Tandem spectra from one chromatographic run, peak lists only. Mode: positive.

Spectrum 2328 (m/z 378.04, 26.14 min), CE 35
{309.97, 999}

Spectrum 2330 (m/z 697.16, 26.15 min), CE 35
{287.11, 999}
{329.14, 68}
{449.07, 485}
{517.14, 54}
{534.99, 140}

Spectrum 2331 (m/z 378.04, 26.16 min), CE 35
{309.98, 999}

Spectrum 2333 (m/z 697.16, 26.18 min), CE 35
{287.08, 999}
{329.10, 62}
{449.07, 500}
{517.10, 55}
{534.98, 141}

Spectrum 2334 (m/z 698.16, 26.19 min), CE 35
{287.07, 999}
{288.09, 739}
{329.15, 69}
{330.13, 54}
{431.19, 23}
{432.23, 21}
{449.07, 379}
{450.05, 494}
{517.13, 36}
{518.16, 73}
{534.99, 99}
{536.08, 177}

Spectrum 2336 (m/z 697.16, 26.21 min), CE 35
{287.09, 999}
{329.10, 68}
{449.08, 464}
{517.06, 62}
{535.00, 137}

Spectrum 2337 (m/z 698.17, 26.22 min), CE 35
{287.12, 999}
{288.11, 717}
{329.14, 68}
{330.22, 60}
{449.05, 366}
{450.05, 527}
{517.07, 27}
{518.08, 79}
{534.99, 90}
{536.11, 183}

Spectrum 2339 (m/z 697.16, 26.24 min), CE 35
{287.08, 999}
{329.11, 63}
{449.06, 487}
{517.15, 55}
{534.99, 136}

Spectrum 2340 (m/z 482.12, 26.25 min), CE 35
{175.05, 999}

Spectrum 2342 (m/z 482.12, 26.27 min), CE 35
{175.04, 999}

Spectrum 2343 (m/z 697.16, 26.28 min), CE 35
{287.10, 999}
{329.16, 69}
{449.08, 505}
{517.15, 56}
{535.07, 156}

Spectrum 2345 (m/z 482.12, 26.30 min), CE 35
{175.06, 999}

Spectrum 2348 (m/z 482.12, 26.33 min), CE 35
{175.05, 999}

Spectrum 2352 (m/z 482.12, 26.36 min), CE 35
{175.06, 999}

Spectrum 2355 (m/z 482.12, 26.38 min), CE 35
{175.04, 999}

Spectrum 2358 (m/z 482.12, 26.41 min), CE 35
{175.05, 999}

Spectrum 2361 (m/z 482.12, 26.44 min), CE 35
{175.07, 999}

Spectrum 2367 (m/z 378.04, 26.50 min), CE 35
{309.98, 999}

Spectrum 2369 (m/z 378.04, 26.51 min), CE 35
{309.99, 999}

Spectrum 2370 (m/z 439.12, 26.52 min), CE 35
{185.14, 66}
{199.11, 50}
{203.10, 176}
{217.00, 61}
{233.18, 66}
{259.06, 999}
{277.16, 268}
{335.20, 47}
{361.09, 46}
{379.14, 384}
{395.17, 128}
{421.20, 228}

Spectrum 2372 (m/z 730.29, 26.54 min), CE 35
{235.11, 108}
{264.98, 425}
{358.35, 78}
{371.19, 176}
{388.84, 176}
{415.22, 386}
{520.35, 999}
{568.19, 94}
{632.28, 99}
{649.05, 153}
{686.35, 80}
{701.84, 95}
{712.18, 317}
{713.21, 239}

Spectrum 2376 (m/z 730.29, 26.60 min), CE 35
{217.14, 132}
{234.99, 148}
{258.14, 127}
{265.06, 626}
{371.20, 202}
{389.07, 183}
{415.18, 511}
{520.22, 999}
{568.23, 159}
{632.39, 223}
{648.83, 125}
{702.22, 199}
{712.27, 385}
{713.28, 210}

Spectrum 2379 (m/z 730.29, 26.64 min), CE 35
{235.13, 220}
{265.05, 999}
{371.27, 450}
{388.81, 345}
{415.15, 745}
{520.29, 853}
{603.39, 193}
{614.29, 188}
{632.23, 310}
{649.47, 239}
{698.28, 202}
{702.31, 443}
{712.23, 576}
{713.25, 269}

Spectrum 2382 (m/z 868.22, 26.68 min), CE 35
{407.12, 385}
{408.18, 276}
{409.08, 336}
{410.19, 301}
{425.00, 360}
{426.03, 276}
{535.06, 239}
{577.05, 795}
{577.98, 999}
{579.07, 458}
{580.12, 445}
{698.18, 356}
{715.06, 188}
{716.14, 397}

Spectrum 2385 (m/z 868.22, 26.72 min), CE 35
{407.15, 317}
{408.22, 250}
{409.10, 333}
{410.17, 255}
{425.06, 296}
{426.05, 221}
{535.14, 206}
{576.98, 848}
{577.99, 999}
{579.00, 433}
{580.06, 476}
{698.09, 418}
{715.11, 266}
{716.05, 387}

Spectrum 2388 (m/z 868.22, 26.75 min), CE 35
{286.97, 173}
{407.12, 360}
{408.15, 206}
{409.11, 327}
{410.21, 200}
{425.00, 296}
{576.97, 999}
{578.01, 801}
{579.03, 361}
{580.14, 350}
{697.20, 215}
{698.11, 312}
{715.00, 231}
{716.09, 328}

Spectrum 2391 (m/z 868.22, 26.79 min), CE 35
{289.04, 156}
{407.14, 303}
{408.09, 217}
{409.07, 334}
{410.18, 208}
{425.03, 297}
{426.06, 262}
{560.06, 198}
{577.00, 698}
{577.98, 999}
{579.02, 264}
{580.08, 336}
{698.08, 420}
{716.06, 358}

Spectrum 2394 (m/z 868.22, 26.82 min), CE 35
{287.10, 236}
{407.13, 338}
{408.11, 212}
{409.11, 371}
{410.10, 207}
{425.07, 393}
{576.95, 999}
{578.02, 900}
{579.06, 424}
{580.12, 326}
{697.16, 299}
{698.11, 224}
{715.07, 242}
{716.16, 357}

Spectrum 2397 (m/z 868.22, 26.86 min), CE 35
{407.13, 303}
{408.11, 224}
{409.14, 362}
{410.14, 181}
{425.08, 367}
{426.06, 203}
{577.00, 999}
{578.02, 854}
{579.01, 350}
{580.12, 320}
{697.10, 219}
{698.12, 274}
{715.06, 199}
{716.15, 274}

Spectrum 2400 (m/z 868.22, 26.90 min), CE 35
{287.07, 160}
{396.99, 189}
{407.07, 321}
{408.11, 242}
{409.04, 263}
{410.11, 293}
{425.01, 290}
{426.00, 279}
{576.98, 708}
{578.02, 999}
{579.01, 279}
{580.13, 383}
{698.12, 339}
{716.13, 294}

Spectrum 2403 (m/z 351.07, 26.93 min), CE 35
{175.03, 999}

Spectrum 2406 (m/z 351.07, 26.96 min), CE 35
{175.05, 999}

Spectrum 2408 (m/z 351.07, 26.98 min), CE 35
{175.05, 999}

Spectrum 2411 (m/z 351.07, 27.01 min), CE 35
{175.08, 999}

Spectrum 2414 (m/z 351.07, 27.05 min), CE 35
{175.05, 999}

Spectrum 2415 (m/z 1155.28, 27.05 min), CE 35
{391.15, 789}
{409.11, 646}
{577.00, 694}
{588.96, 580}
{792.36, 521}
{864.75, 612}
{874.57, 667}
{876.79, 729}
{985.06, 637}
{1022.29, 641}
{1091.19, 634}
{1101.12, 879}
{1110.88, 999}
{1122.92, 791}

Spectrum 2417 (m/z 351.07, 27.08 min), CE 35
{175.06, 999}

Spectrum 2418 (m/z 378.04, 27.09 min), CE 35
{309.99, 999}

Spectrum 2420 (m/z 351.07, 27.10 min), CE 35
{175.04, 999}

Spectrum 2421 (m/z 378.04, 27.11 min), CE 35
{309.94, 999}

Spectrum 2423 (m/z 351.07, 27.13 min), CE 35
{175.06, 999}

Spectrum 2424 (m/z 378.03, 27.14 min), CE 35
{309.95, 999}

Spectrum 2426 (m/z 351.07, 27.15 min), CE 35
{175.07, 999}

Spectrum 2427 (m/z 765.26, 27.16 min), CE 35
{603.15, 999}
{604.26, 44}

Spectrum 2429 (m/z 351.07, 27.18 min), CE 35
{175.07, 999}

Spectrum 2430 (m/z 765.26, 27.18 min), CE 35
{441.23, 20}
{449.23, 26}
{603.18, 999}
{604.24, 38}

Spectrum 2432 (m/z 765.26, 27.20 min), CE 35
{601.20, 20}
{603.18, 999}
{604.28, 43}

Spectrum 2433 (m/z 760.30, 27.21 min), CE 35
{264.97, 101}
{418.53, 88}
{469.07, 72}
{470.18, 71}
{549.16, 70}
{579.06, 112}
{595.31, 131}
{596.30, 347}
{597.26, 999}
{598.34, 409}
{678.44, 260}
{679.21, 74}
{741.27, 114}
{742.21, 192}

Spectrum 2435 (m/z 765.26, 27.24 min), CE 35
{449.22, 23}
{602.55, 91}
{603.23, 999}
{604.28, 43}

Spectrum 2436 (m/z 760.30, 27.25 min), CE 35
{265.07, 183}
{401.23, 89}
{409.12, 82}
{549.26, 171}
{595.43, 90}
{596.22, 304}
{597.21, 999}
{598.26, 564}
{599.23, 87}
{678.50, 126}
{679.18, 98}
{716.19, 136}
{741.56, 123}
{742.30, 440}

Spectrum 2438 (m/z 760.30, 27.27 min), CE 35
{265.02, 242}
{470.21, 197}
{579.06, 122}
{579.99, 188}
{581.04, 117}
{595.25, 274}
{596.25, 429}
{597.20, 999}
{598.39, 834}
{599.28, 145}
{670.39, 137}
{678.60, 129}
{741.58, 272}
{742.35, 393}

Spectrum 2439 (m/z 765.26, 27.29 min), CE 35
{449.17, 26}
{603.17, 999}
{604.20, 41}

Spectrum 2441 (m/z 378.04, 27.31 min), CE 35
{309.94, 999}

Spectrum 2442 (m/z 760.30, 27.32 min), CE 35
{265.09, 787}
{289.23, 218}
{290.21, 221}
{401.04, 295}
{418.41, 234}
{468.90, 339}
{470.05, 321}
{561.90, 253}
{596.23, 343}
{597.18, 891}
{598.35, 999}
{609.60, 373}
{741.76, 364}
{742.42, 818}

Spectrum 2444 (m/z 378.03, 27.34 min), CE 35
{309.98, 999}

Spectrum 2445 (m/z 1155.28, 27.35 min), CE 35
{408.08, 303}
{427.21, 672}
{552.38, 648}
{577.12, 614}
{689.39, 428}
{697.30, 365}
{833.24, 374}
{839.58, 221}
{859.33, 262}
{975.16, 259}
{992.13, 999}
{1015.56, 311}
{1067.23, 443}
{1123.18, 233}

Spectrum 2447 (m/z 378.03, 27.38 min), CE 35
{309.94, 999}

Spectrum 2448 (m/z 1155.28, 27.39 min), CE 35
{579.27, 613}
{678.08, 692}
{697.37, 403}
{844.90, 370}
{846.29, 705}
{866.11, 442}
{885.19, 655}
{948.20, 355}
{991.31, 999}
{992.97, 374}
{1025.86, 452}
{1095.31, 631}
{1123.87, 374}
{1137.12, 973}

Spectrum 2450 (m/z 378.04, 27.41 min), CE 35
{309.96, 999}

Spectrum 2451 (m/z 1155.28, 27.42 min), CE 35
{577.31, 479}
{609.33, 352}
{673.22, 393}
{739.20, 358}
{812.75, 999}
{817.38, 390}
{864.99, 795}
{873.71, 450}
{984.36, 352}
{985.27, 560}
{993.36, 513}
{1093.32, 308}
{1116.04, 306}
{1136.96, 310}

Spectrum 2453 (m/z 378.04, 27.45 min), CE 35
{309.95, 999}

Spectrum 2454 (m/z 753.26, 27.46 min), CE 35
{309.25, 24}
{339.18, 999}

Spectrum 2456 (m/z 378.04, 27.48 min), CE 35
{309.98, 999}

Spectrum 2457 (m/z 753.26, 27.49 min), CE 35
{309.23, 34}
{339.15, 999}

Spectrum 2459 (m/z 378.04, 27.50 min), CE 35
{309.98, 999}

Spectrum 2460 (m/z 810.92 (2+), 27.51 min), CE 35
{665.87, 95}
{666.48, 49}
{679.81, 300}
{680.48, 253}
{722.66, 156}
{736.57, 999}
{737.45, 75}
{788.11, 196}
{793.55, 69}
{1065.48, 72}
{1164.54, 177}
{1165.56, 89}
{1221.56, 74}
{1222.62, 49}

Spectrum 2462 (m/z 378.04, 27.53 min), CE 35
{309.93, 999}

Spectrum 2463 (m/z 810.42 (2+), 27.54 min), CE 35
{666.08, 137}
{680.07, 490}
{722.34, 83}
{722.98, 94}
{727.79, 51}
{736.57, 999}
{737.46, 89}
{787.90, 100}
{788.61, 84}
{793.15, 80}
{1065.47, 70}
{1164.56, 180}
{1165.55, 91}
{1221.55, 74}

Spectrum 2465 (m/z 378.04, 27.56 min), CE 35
{309.96, 999}

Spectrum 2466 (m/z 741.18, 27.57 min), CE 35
{289.12, 210}
{301.14, 51}
{313.18, 73}
{315.18, 27}
{341.13, 166}
{409.13, 110}
{433.15, 217}
{451.06, 999}
{453.20, 40}
{571.12, 410}
{583.13, 30}
{589.00, 343}
{665.08, 38}
{723.02, 84}

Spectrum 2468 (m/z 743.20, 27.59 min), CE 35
{289.02, 114}
{303.09, 999}
{434.11, 102}
{451.07, 353}
{452.05, 520}
{453.15, 152}
{465.03, 182}
{572.14, 220}
{573.19, 109}
{590.06, 196}
{597.04, 213}
{610.98, 193}
{693.42, 113}
{724.01, 106}

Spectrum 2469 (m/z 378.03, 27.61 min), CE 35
{309.94, 999}

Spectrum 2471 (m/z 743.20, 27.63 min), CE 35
{289.08, 78}
{303.09, 999}
{451.06, 232}
{452.07, 405}
{453.06, 98}
{465.09, 221}
{572.14, 188}
{573.18, 78}
{589.98, 166}
{591.09, 75}
{597.05, 189}
{611.08, 177}
{693.48, 79}
{724.05, 80}

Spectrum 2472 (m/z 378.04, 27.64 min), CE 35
{309.99, 999}

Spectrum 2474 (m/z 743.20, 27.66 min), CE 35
{289.11, 71}
{303.06, 999}
{451.04, 214}
{452.07, 341}
{453.09, 93}
{465.09, 194}
{572.12, 164}
{590.00, 171}
{597.08, 206}
{607.21, 70}
{610.94, 192}
{666.26, 90}
{693.30, 77}
{693.91, 65}

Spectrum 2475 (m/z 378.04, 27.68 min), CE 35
{309.93, 999}

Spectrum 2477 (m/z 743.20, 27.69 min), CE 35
{303.08, 999}
{448.94, 55}
{451.08, 134}
{452.07, 166}
{453.10, 74}
{465.06, 209}
{572.17, 82}
{590.05, 92}
{597.02, 209}
{607.21, 55}
{610.92, 193}
{665.92, 50}
{666.81, 52}
{693.44, 85}

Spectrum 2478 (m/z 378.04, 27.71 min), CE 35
{309.97, 999}

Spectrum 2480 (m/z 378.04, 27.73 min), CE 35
{309.97, 999}

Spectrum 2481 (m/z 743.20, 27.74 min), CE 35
{303.17, 999}
{449.13, 48}
{452.10, 69}
{453.12, 50}
{464.99, 175}
{573.16, 56}
{596.97, 172}
{607.25, 89}
{610.86, 172}
{655.94, 79}
{666.44, 81}
{684.20, 45}
{693.57, 126}
{725.14, 46}

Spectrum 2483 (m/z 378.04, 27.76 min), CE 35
{309.98, 999}

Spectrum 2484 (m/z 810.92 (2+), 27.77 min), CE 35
{665.83, 147}
{666.50, 110}
{679.78, 564}
{680.48, 477}
{722.41, 135}
{723.02, 129}
{736.32, 999}
{736.97, 917}
{788.10, 338}
{793.23, 138}
{1065.48, 130}
{1164.54, 327}
{1165.56, 167}
{1221.56, 127}

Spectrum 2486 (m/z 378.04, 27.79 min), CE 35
{309.95, 999}

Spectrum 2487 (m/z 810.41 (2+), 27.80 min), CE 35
{665.84, 79}
{666.50, 57}
{679.86, 320}
{680.48, 226}
{722.62, 138}
{727.74, 49}
{736.63, 999}
{788.11, 169}
{793.62, 70}
{1065.47, 77}
{1164.51, 173}
{1165.54, 85}
{1221.54, 65}
{1222.60, 46}

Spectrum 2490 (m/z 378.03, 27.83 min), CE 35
{309.96, 999}

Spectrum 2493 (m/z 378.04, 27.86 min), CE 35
{309.98, 999}

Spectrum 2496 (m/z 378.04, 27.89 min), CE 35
{309.98, 999}

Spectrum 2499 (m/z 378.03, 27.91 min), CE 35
{309.99, 999}

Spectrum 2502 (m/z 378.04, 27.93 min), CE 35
{309.95, 999}

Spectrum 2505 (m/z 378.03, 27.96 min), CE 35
{309.96, 999}

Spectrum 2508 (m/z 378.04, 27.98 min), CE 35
{309.93, 999}

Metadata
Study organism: Eucommia ulmoides
Mass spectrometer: LTQ-FT (Thermo Fisher Scientific)
This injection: isolate: KDRI2022_SE33_EU0001; tissue: leaf; organism: Eucommia ulmoides
Study: Eucommia ulmoides leaf metabolite analysis
Repository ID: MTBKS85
